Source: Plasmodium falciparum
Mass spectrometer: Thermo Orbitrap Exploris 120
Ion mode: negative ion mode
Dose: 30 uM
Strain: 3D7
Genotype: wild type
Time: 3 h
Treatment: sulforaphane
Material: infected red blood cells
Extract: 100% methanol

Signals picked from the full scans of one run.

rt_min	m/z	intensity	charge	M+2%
16.17	94.981	3.7e6	-	-
16.30	194.906	3.5e6	-	-
16.30	116.929	1.6e6	-	-
16.31	89.024	1.3e6	-	-
16.37	172.958	1.3e6	-	-
16.43	94.981	3.1e6	-	-
16.50	172.958	1.7e6	-	-
16.50	173.104	1.5e6	-	-
16.53	94.981	3.6e6	-	-
16.54	89.024	1.3e6	-	-
16.56	94.981	3.8e6	-	-
16.63	91.022	9.5e5	-	-
16.65	173.104	3.8e6	1	1
16.65	166.984	9.4e5	-	-
16.66	94.981	3.4e6	-	-
16.68	194.906	6.2e6	-	-
16.68	195.906	1.0e6	-	-
16.70	94.981	3.3e6	-	-
16.74	116.929	7.3e5	-	-
16.76	89.024	1.3e6	-	-
16.80	94.981	3.4e6	-	-
16.88	94.981	3.7e6	-	-
16.88	172.958	1.8e6	-	-
16.94	94.981	3.5e6	-	-
17.08	94.981	3.0e6	-	-
17.14	94.981	3.0e6	-	-
17.17	172.958	1.3e6	-	-
17.28	194.906	3.8e6	-	-
17.28	89.024	1.2e6	-	-
17.30	94.981	2.9e6	-	-
17.33	172.958	1.2e6	-	-
17.33	91.022	1.1e6	-	-
17.51	172.958	1.2e6	-	-
17.54	116.929	9.2e5	-	-
17.59	94.981	3.0e6	-	-
17.71	172.958	3.6e6	-	-
17.71	294.179	1.8e6	1	-
17.71	194.906	1.5e6	-	-
17.71	170.997	1.3e6	-	-
17.71	208.935	1.2e6	-	-
17.71	232.925	1.1e6	-	-
17.73	467.141	2.3e6	1	5
17.76	166.054	8.0e5	-	-
17.79	293.176	1.0e7	-	-
17.85	371.157	7.7e5	1	11
17.87	192.083	1.6e6	2	-
17.87	185.075	1.2e6	-	-
17.87	385.172	1.1e6	1	11
17.87	489.303	8.0e5	1	-
17.88	112.986	1.2e6	-	-
17.90	199.090	9.2e5	2	-
17.91	549.306	9.5e5	1	-
17.93	94.981	9.6e6	-	-
17.96	94.981	1.1e7	-	-
17.96	144.965	9.5e6	-	-
17.96	82.616	7.5e5	-	-
17.97	514.324	1.0e7	1	5
17.97	75.278	8.3e5	-	-
17.99	114.936	1.9e6	-	-
18.01	91.022	1.1e6	-	-
18.10	199.170	3.7e6	1	-
18.10	81.059	2.1e6	-	-
18.10	182.009	1.2e6	-	-
18.10	235.121	1.1e6	-	-
18.13	389.270	1.2e6	1	-
18.14	116.934	3.4e6	-	-
18.14	81.170	1.0e6	-	-
18.16	277.184	8.3e7	1	4
18.16	227.202	5.8e7	1	1
18.16	291.200	4.9e7	1	5
18.16	729.521	4.8e7	1	9
18.16	255.233	3.6e7	1	-
18.16	305.216	2.0e7	1	1
18.16	391.285	6.7e6	1	4
18.16	81.059	2.4e6	-	-
18.16	353.200	8.7e5	1	-
18.16	984.723	7.5e5	-	-
18.16	732.521	7.4e5	1	-
18.17	955.689	4.4e6	1	19
18.17	969.705	2.6e6	1	22
18.17	265.148	1.9e6	1	-
18.17	717.485	1.3e6	1	-
18.17	788.545	7.3e5	-	-
18.19	743.536	3.0e7	1	9
18.19	114.936	1.1e7	1	-
18.19	503.352	3.8e6	1	6
18.19	144.965	3.0e6	-	-
18.19	517.368	2.3e6	1	6
18.19	319.231	2.0e6	-	-
18.19	82.616	1.5e6	-	-
18.19	531.384	9.7e5	1	-
18.20	451.329	6.9e7	1	-
18.20	513.329	2.7e7	1	4
18.20	399.250	3.0e6	-	-
18.20	123.902	1.5e6	-	-
18.22	677.497	4.2e7	1	9
18.22	225.161	3.0e7	1	1
18.22	739.498	2.9e7	1	11
18.22	757.552	1.3e7	1	9
18.22	75.278	2.0e6	-	-
